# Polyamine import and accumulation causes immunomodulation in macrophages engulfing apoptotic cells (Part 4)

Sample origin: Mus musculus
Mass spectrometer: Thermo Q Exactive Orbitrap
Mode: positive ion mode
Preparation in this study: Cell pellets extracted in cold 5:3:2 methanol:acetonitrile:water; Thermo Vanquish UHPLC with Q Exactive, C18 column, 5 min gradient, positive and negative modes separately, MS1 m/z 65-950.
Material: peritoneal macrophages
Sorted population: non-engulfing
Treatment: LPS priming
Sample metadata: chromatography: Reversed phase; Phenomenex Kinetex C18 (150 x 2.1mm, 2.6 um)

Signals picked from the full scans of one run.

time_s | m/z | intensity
37 | 665.859 | 1.3e6
37 | 699.853 | 1.2e6
37 | 767.840 | 1.2e6
37 | 129.139 | 1.2e6
37 | 846.824 | 1.2e6
37 | 737.357 | 1.1e6
37 | 832.819 | 1.1e6
37 | 669.370 | 1.1e6
37 | 880.817 | 9.3e5
37 | 635.376 | 9.3e5
37 | 771.351 | 9.1e5
37 | 914.810 | 8.8e5
37 | 135.053 | 7.9e5
37 | 532.894 | 7.6e5
37 | 907.325 | 7.2e5
37 | 597.872 | 7.1e5
37 | 574.874 | 5.9e5
37 | 140.068 | 5.4e5
37 | 193.131 | 3.3e5
37 | 261.961 | 3.3e5
37 | 140.032 | 3.1e5
37 | 848.793 | 2.7e5
37 | 263.145 | 2.0e5
37 | 196.094 | 2.0e5
37 | 786.823 | 1.3e6
37 | 608.868 | 1.2e6
37 | 601.383 | 9.1e5
37 | 854.810 | 8.1e5
37 | 180.063 | 7.4e5
37 | 690.828 | 7.0e5
37 | 622.841 | 6.7e5
37 | 139.048 | 6.1e5
37 | 258.899 | 5.1e5
37 | 182.079 | 4.0e5
37 | 201.089 | 2.2e5
37 | 278.922 | 1.6e6
37 | 663.853 | 1.3e6
37 | 595.866 | 1.2e6
37 | 82.027 | 1.1e6
37 | 561.873 | 9.1e5
37 | 204.922 | 6.2e5
37 | 115.037 | 5.9e5
37 | 160.968 | 5.7e5
37 | 65.020 | 5.6e5
37 | 122.925 | 4.9e5
37 | 210.935 | 4.4e5
37 | 108.949 | 3.4e5
37 | 78.032 | 2.9e5
37 | 154.047 | 2.2e5
37 | 129.052 | 1.9e5
38 | 248.870 | 3.8e5
38 | 244.870 | 1.2e6
38 | 348.834 | 7.3e5
38 | 304.825 | 3.9e5
38 | 246.867 | 3.8e5
38 | 292.852 | 1.3e6
38 | 278.875 | 1.0e6
38 | 302.828 | 5.9e5
38 | 164.909 | 5.7e5
38 | 79.990 | 3.3e5
39 | 338.784 | 1.6e6
39 | 386.760 | 1.5e6
39 | 558.638 | 1.4e6
39 | 400.737 | 1.4e6
39 | 456.698 | 1.3e6
39 | 342.778 | 1.1e6
39 | 556.641 | 1.1e6
39 | 444.718 | 1.1e6
39 | 330.995 | 9.4e5
39 | 156.877 | 9.2e5
39 | 114.893 | 7.4e5
39 | 157.170 | 6.7e5
39 | 123.972 | 6.6e5
39 | 283.069 | 6.5e5
39 | 179.933 | 4.5e5
39 | 100.917 | 3.6e5
39 | 166.047 | 3.1e5
39 | 181.930 | 2.5e5
39 | 125.032 | 2.3e5
39 | 502.873 | 1.4e6
39 | 332.749 | 1.3e6
39 | 154.880 | 1.2e6
39 | 247.165 | 1.2e6
39 | 328.755 | 1.1e6
39 | 386.714 | 8.5e5
39 | 135.003 | 7.1e5
39 | 288.768 | 3.2e5
39 | 499.032 | 1.5e6
39 | 322.963 | 1.4e6
39 | 434.886 | 1.4e6
39 | 150.112 | 1.3e6
39 | 448.666 | 1.2e6
39 | 446.669 | 1.1e6
39 | 670.714 | 1.1e6
39 | 610.758 | 1.1e6
39 | 554.797 | 1.1e6
39 | 612.756 | 1.1e6
39 | 498.836 | 1.1e6
39 | 334.943 | 1.0e6
39 | 239.105 | 9.8e5
39 | 668.717 | 9.4e5
39 | 394.898 | 9.3e5
39 | 782.441 | 9.0e5
39 | 501.029 | 9.0e5
39 | 616.946 | 8.5e5
39 | 438.880 | 8.0e5
39 | 510.816 | 7.9e5
39 | 506.625 | 7.4e5
39 | 550.803 | 7.4e5
39 | 780.443 | 7.4e5
39 | 614.949 | 7.1e5
39 | 784.437 | 6.8e5
39 | 672.711 | 6.8e5
39 | 336.940 | 6.7e5
39 | 512.813 | 6.5e5
39 | 846.587 | 5.8e5
39 | 556.841 | 5.7e5
39 | 441.073 | 5.6e5
39 | 614.753 | 5.5e5
39 | 844.590 | 5.2e5
39 | 728.673 | 5.2e5
39 | 556.795 | 5.1e5
39 | 508.819 | 5.1e5
39 | 554.844 | 5.1e5
39 | 378.728 | 5.0e5
39 | 496.886 | 5.0e5
39 | 508.622 | 4.9e5
39 | 444.672 | 4.5e5
39 | 562.587 | 4.1e5
39 | 786.630 | 4.1e5
39 | 726.676 | 4.0e5
39 | 610.562 | 3.9e5
39 | 730.670 | 3.9e5
39 | 786.434 | 3.9e5
39 | 566.580 | 3.9e5
39 | 848.582 | 3.7e5
39 | 796.417 | 3.4e5
39 | 778.447 | 3.4e5
39 | 686.688 | 3.4e5
39 | 842.593 | 3.2e5
39 | 396.896 | 3.0e5
39 | 666.720 | 2.9e5
39 | 628.730 | 2.9e5
39 | 902.549 | 2.8e5
39 | 404.685 | 2.7e5
39 | 784.634 | 2.5e5
39 | 862.560 | 2.4e5
39 | 904.545 | 2.3e5
39 | 518.868 | 2.3e5
39 | 262.811 | 2.0e5
39 | 602.573 | 1.9e5
39 | 550.606 | 1.0e6
39 | 438.927 | 6.9e5
39 | 608.565 | 6.7e5
39 | 604.571 | 5.7e5
39 | 504.628 | 5.6e5
39 | 564.583 | 5.4e5
39 | 440.925 | 4.9e5
39 | 552.604 | 4.9e5
39 | 498.883 | 4.4e5
39 | 544.615 | 3.5e5
39 | 502.631 | 3.1e5
39 | 365.104 | 2.6e5
39 | 802.408 | 2.1e5
39 | 674.708 | 2.0e5
39 | 794.420 | 1.7e5
39 | 672.757 | 1.4e5
40 | 606.568 | 8.0e5
40 | 666.523 | 3.3e5
40 | 85.029 | 2.9e5
40 | 842.443 | 1.8e5
40 | 682.497 | 1.6e5
40 | 224.128 | 1.3e6
40 | 134.118 | 9.0e5
40 | 129.052 | 6.9e5
40 | 146.117 | 4.9e5
40 | 130.050 | 4.6e5
40 | 146.092 | 4.3e5
40 | 157.097 | 2.6e5
40 | 158.154 | 2.1e5
40 | 144.102 | 1.9e5
41 | 121.040 | 1.3e6
41 | 178.122 | 1.1e6
41 | 546.612 | 1.0e6
41 | 86.097 | 4.9e5
41 | 208.133 | 4.0e5
41 | 624.539 | 3.1e5
41 | 199.180 | 2.2e5
41 | 554.601 | 2.0e5
41 | 846.437 | 1.9e5
41 | 166.097 | 1.6e5
41 | 610.610 | 1.6e5
41 | 612.559 | 1.5e5
41 | 680.501 | 1.4e5
41 | 492.648 | 1.4e6
41 | 548.609 | 1.4e6
41 | 192.138 | 1.3e6
41 | 238.862 | 1.0e6
41 | 173.078 | 9.9e5
41 | 153.138 | 9.6e5
41 | 514.677 | 8.4e5
41 | 486.657 | 7.0e5
41 | 342.799 | 6.9e5
41 | 158.964 | 6.6e5
41 | 450.663 | 6.5e5
41 | 436.687 | 6.3e5
41 | 120.966 | 5.6e5
41 | 354.779 | 4.8e5
41 | 512.681 | 4.7e5
41 | 530.652 | 3.2e5
41 | 664.526 | 3.2e5
41 | 474.690 | 3.1e5
41 | 89.071 | 3.0e5
41 | 460.713 | 2.9e5
41 | 470.696 | 2.8e5
41 | 662.528 | 2.4e5
41 | 668.520 | 2.2e5
41 | 196.877 | 1.8e5
41 | 145.049 | 1.7e5
41 | 520.716 | 1.5e5
41 | 109.076 | 1.3e5
41 | 256.834 | 1.2e5
41 | 262.859 | 3.8e5
41 | 332.797 | 3.4e5
41 | 274.880 | 2.8e5
41 | 492.695 | 2.4e5
41 | 182.902 | 2.4e5
41 | 144.952 | 2.1e5
41 | 452.661 | 2.1e5
41 | 358.773 | 1.7e5
41 | 123.092 | 1.6e5
41 | 496.688 | 1.2e5
42 | 456.719 | 1.4e6
42 | 376.778 | 1.2e6
42 | 434.737 | 1.1e6
42 | 296.820 | 7.8e5
42 | 516.674 | 7.0e5
42 | 274.838 | 6.9e5
42 | 124.938 | 5.8e5
42 | 494.645 | 5.5e5
42 | 80.951 | 5.1e5
42 | 472.693 | 4.9e5
42 | 284.841 | 4.0e5
42 | 240.859 | 3.7e5
42 | 632.592 | 3.6e5
42 | 450.711 | 3.1e5
42 | 320.770 | 2.8e5
42 | 496.737 | 2.4e5
42 | 688.553 | 2.4e5
42 | 458.763 | 2.2e5
42 | 416.731 | 2.2e5
42 | 516.722 | 2.2e5
42 | 390.755 | 2.1e5
42 | 216.880 | 2.1e5
42 | 570.639 | 2.0e5
42 | 270.890 | 1.9e5
42 | 590.607 | 1.8e5
42 | 608.611 | 1.7e5
42 | 394.749 | 1.6e5
42 | 772.530 | 1.6e5
42 | 793.459 | 1.6e5
42 | 588.610 | 1.5e5
42 | 574.680 | 1.3e5
42 | 202.886 | 1.1e5
42 | 398.760 | 1.5e6
42 | 396.763 | 1.3e6
42 | 217.104 | 1.0e6
42 | 458.716 | 1.0e6
42 | 454.722 | 9.2e5
42 | 374.781 | 8.9e5
42 | 432.740 | 7.0e5
42 | 400.757 | 6.9e5
42 | 436.734 | 6.7e5
42 | 378.775 | 6.5e5
42 | 298.817 | 5.4e5
42 | 276.836 | 5.3e5
42 | 574.633 | 5.2e5
42 | 356.776 | 5.0e5
42 | 320.817 | 5.0e5
42 | 572.636 | 4.8e5
42 | 414.734 | 4.5e5
42 | 436.781 | 3.2e5
42 | 412.737 | 3.1e5
42 | 690.550 | 3.1e5
42 | 392.752 | 3.1e5
42 | 777.486 | 3.0e5
42 | 72.045 | 3.0e5
42 | 630.595 | 2.9e5
42 | 576.630 | 2.9e5
42 | 532.649 | 2.8e5
42 | 460.760 | 2.7e5
42 | 779.482 | 2.7e5
42 | 518.671 | 2.7e5
42 | 402.802 | 2.6e5
42 | 518.719 | 2.5e5
42 | 775.488 | 2.4e5
42 | 166.934 | 2.3e5
42 | 550.653 | 2.2e5
42 | 494.693 | 2.2e5
42 | 634.589 | 2.1e5
42 | 692.548 | 2.1e5
42 | 576.677 | 2.0e5
42 | 452.708 | 1.9e5
42 | 552.651 | 1.9e5
42 | 447.930 | 1.8e5
42 | 402.754 | 1.7e5
42 | 496.642 | 1.6e5
42 | 781.478 | 1.5e5
42 | 578.674 | 1.5e5
42 | 336.791 | 1.4e5
42 | 520.865 | 1.1e5
42 | 86.061 | 8.3e5
42 | 202.903 | 5.1e5
42 | 334.794 | 3.3e5
42 | 438.778 | 2.7e5
42 | 844.440 | 2.7e5
42 | 380.820 | 2.1e5
42 | 358.820 | 1.9e5
42 | 448.714 | 1.9e5
42 | 261.130 | 1.8e5
42 | 494.740 | 1.8e5
42 | 210.935 | 1.7e5
42 | 77.043 | 1.6e5
42 | 774.527 | 1.3e5
42 | 498.733 | 1.2e5
42 | 440.775 | 1.1e5
43 | 306.869 | 1.2e5
43 | 183.974 | 6.5e5
43 | 400.805 | 4.0e5
43 | 167.042 | 9.6e4
43 | 342.846 | 8.7e5
43 | 70.066 | 5.7e5
43 | 378.823 | 3.6e5
43 | 344.843 | 3.1e5
43 | 142.942 | 1.7e5
43 | 288.859 | 1.6e5
43 | 112.051 | 1.2e5
43 | 558.885 | 1.2e5
43 | 498.782 | 1.1e5
43 | 500.880 | 1.1e5
43 | 381.972 | 9.9e4
43 | 96.045 | 9.5e4
43 | 146.117 | 8.7e4
43 | 179.064 | 7.7e4
44 | 320.865 | 1.5e6
44 | 284.888 | 8.7e5
44 | 389.972 | 4.1e5
44 | 69.046 | 3.0e5
44 | 404.846 | 2.9e5
44 | 98.072 | 2.8e5
44 | 98.061 | 2.2e5
44 | 336.839 | 2.0e5
44 | 338.984 | 2.0e5
44 | 80.050 | 1.7e5
44 | 300.862 | 1.4e5
44 | 509.931 | 8.8e4
44 | 158.922 | 1.2e6
44 | 171.149 | 1.2e6
44 | 382.865 | 8.5e5
44 | 278.880 | 4.5e5
44 | 442.969 | 2.7e5
44 | 144.077 | 1.7e5
44 | 244.896 | 1.6e5
44 | 500.927 | 1.5e5
44 | 398.838 | 1.3e5
44 | 440.823 | 1.3e5
44 | 160.920 | 1.0e5
44 | 284.163 | 1.0e5
44 | 131.010 | 1.4e6
44 | 240.924 | 1.2e6
44 | 139.050 | 8.9e5
44 | 172.956 | 6.2e5
44 | 121.040 | 6.1e5
44 | 116.995 | 4.1e5
44 | 100.989 | 3.5e5
44 | 360.883 | 3.0e5
44 | 420.987 | 2.2e5
44 | 174.953 | 1.9e5
44 | 268.103 | 1.8e5
44 | 79.022 | 1.6e5
44 | 480.841 | 1.4e5
44 | 213.983 | 1.4e5
44 | 196.961 | 1.3e5
44 | 312.952 | 1.2e5
44 | 540.946 | 8.8e4
44 | 256.898 | 8.5e4
44 | 391.100 | 7.9e4
44 | 228.232 | 7.8e4
44 | 126.022 | 7.8e4
44 | 279.047 | 7.3e4
44 | 164.070 | 5.5e4
45 | 261.036 | 5.7e5
45 | 137.046 | 4.0e5
45 | 258.109 | 2.7e5
45 | 338.901 | 1.6e5
45 | 148.042 | 1.3e5
45 | 414.176 | 1.2e5
45 | 458.859 | 8.9e4
45 | 119.090 | 8.2e4
45 | 217.081 | 6.9e4
